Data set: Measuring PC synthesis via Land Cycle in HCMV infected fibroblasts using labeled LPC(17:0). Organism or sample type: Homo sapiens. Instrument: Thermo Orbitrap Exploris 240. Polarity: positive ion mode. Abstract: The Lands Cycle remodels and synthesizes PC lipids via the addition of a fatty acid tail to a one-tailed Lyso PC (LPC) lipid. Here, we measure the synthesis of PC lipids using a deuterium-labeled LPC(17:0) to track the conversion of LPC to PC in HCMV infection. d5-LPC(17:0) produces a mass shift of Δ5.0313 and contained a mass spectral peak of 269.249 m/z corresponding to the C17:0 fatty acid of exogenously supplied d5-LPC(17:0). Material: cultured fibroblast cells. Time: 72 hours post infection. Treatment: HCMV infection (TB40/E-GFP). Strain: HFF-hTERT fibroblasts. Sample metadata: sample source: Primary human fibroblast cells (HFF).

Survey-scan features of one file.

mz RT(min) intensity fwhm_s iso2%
716.5686 1.50 5.6e4 16 -
764.6170 1.50 5.2e4 6 -
1314.0550 1.50 5.2e4 10 -
610.5635 1.50 5.0e4 12 -
1358.1077 1.50 5.0e4 9 -
1018.2700 1.50 5.0e4 7 -
808.4993 1.50 5.0e4 10 -
1339.0772 1.50 4.9e4 9 -
1016.2727 1.50 4.9e4 10 -
809.4605 1.51 2.3e5 15 -
775.4891 1.51 1.1e5 10 -
430.6966 1.51 1.1e5 11 -
805.4665 1.51 1.0e5 12 -
517.6712 1.51 9.7e4 14 -
432.6936 1.51 9.6e4 12 -
802.5094 1.51 9.5e4 8 -
490.6523 1.51 9.4e4 13 -
693.5436 1.51 9.3e4 10 -
664.5277 1.51 9.0e4 10 -
660.6072 1.51 8.4e4 16 -
577.6267 1.51 7.8e4 8 -
923.3806 1.51 7.5e4 10 -
397.7600 1.51 7.1e4 12 -
550.6079 1.51 7.1e4 12 -
573.6326 1.51 7.1e4 14 -
372.7380 1.51 6.6e4 23 -
724.4831 1.51 6.6e4 10 -
1070.3114 1.51 6.3e4 11 -
865.4217 1.51 6.2e4 11 -
720.5625 1.51 5.8e4 8 -
1045.2889 1.51 5.8e4 11 -
461.7097 1.51 5.2e4 15 -
370.7409 1.51 5.2e4 12 -
1331.0896 1.51 5.0e4 10 -
954.3933 1.51 4.9e4 11 -
1012.3520 1.52 7.1e4 8 -
952.3965 1.52 7.1e4 11 -
1041.2944 1.52 6.8e4 9 -
869.4156 1.52 6.6e4 10 -
751.5021 1.52 6.4e4 13 -
1364.0993 1.52 6.4e4 7 -
455.7185 1.52 6.2e4 13 -
800.5118 1.52 5.8e4 10 -
637.5824 1.52 5.1e4 12 -
544.6901 1.52 5.0e4 13 -
606.5694 1.54 9.7e4 10 -
806.5022 1.54 7.9e4 11 -
257.0995 1.54 7.0e4 22 -
950.3993 1.54 7.0e4 9 -
1333.0865 1.54 6.6e4 10 -
658.6101 1.54 6.5e4 14 -
453.3435 1.54 6.4e4 19 -
778.5212 1.54 6.4e4 12 -
357.0880 1.54 6.1e4 8 -
1010.3547 1.54 5.9e4 12 -
668.5219 1.54 5.9e4 16 -
340.2594 1.56 5.4e4 18 -
229.1046 1.58 1.7e5 18 -
413.2662 1.58 1.4e5 25 -
353.2223 1.58 1.2e5 24 -
217.1046 1.58 7.2e4 16 -
521.1723 1.58 6.3e4 20 -
277.0681 1.58 5.0e4 15 -
215.1253 1.59 3.6e5 14 -
513.1366 1.59 1.2e5 16 -
453.2247 1.59 6.3e4 27 -
817.4923 1.59 5.7e4 21 -
335.1253 1.59 5.4e4 19 -
425.2145 1.59 5.2e4 25 -
392.7956 1.59 5.1e4 20 -
425.0842 1.61 8.8e4 31 -
471.2140 1.61 8.0e4 26 -
356.2795 1.62 4.7e5 24 -
469.1105 1.62 4.1e5 21 -
520.1689 1.62 1.6e5 21 -
226.9515 1.62 1.2e5 23 -
838.4762 1.62 5.1e4 18 -
370.2951 1.63 8.1e4 29 -
321.0944 1.63 7.6e4 14 -
227.1754 1.63 7.1e4 19 -
414.2696 1.63 5.5e4 15 -
278.2453 1.63 5.5e4 24 -
287.1464 1.65 8.8e4 15 -
363.1567 1.65 8.6e4 20 -
447.1285 1.65 7.5e4 27 -
217.1068 1.65 5.3e4 18 -
331.2090 1.66 4.6e5 14 -
227.0863 1.66 7.1e4 20 -
705.1784 1.67 8.9e4 21 -
612.1709 1.70 2.3e5 23 -
216.9226 1.70 1.5e5 25 -
410.8561 1.70 5.5e4 17 -
309.2270 1.71 3.2e5 22 -
483.2715 1.71 1.2e5 28 -
335.1059 1.71 6.3e4 17 -
513.1175 1.71 5.9e4 14 -
218.9197 1.71 5.4e4 18 -
420.1289 1.71 5.0e4 9 -
596.1999 1.73 6.9e5 18 -
266.1725 1.73 4.7e5 16 -
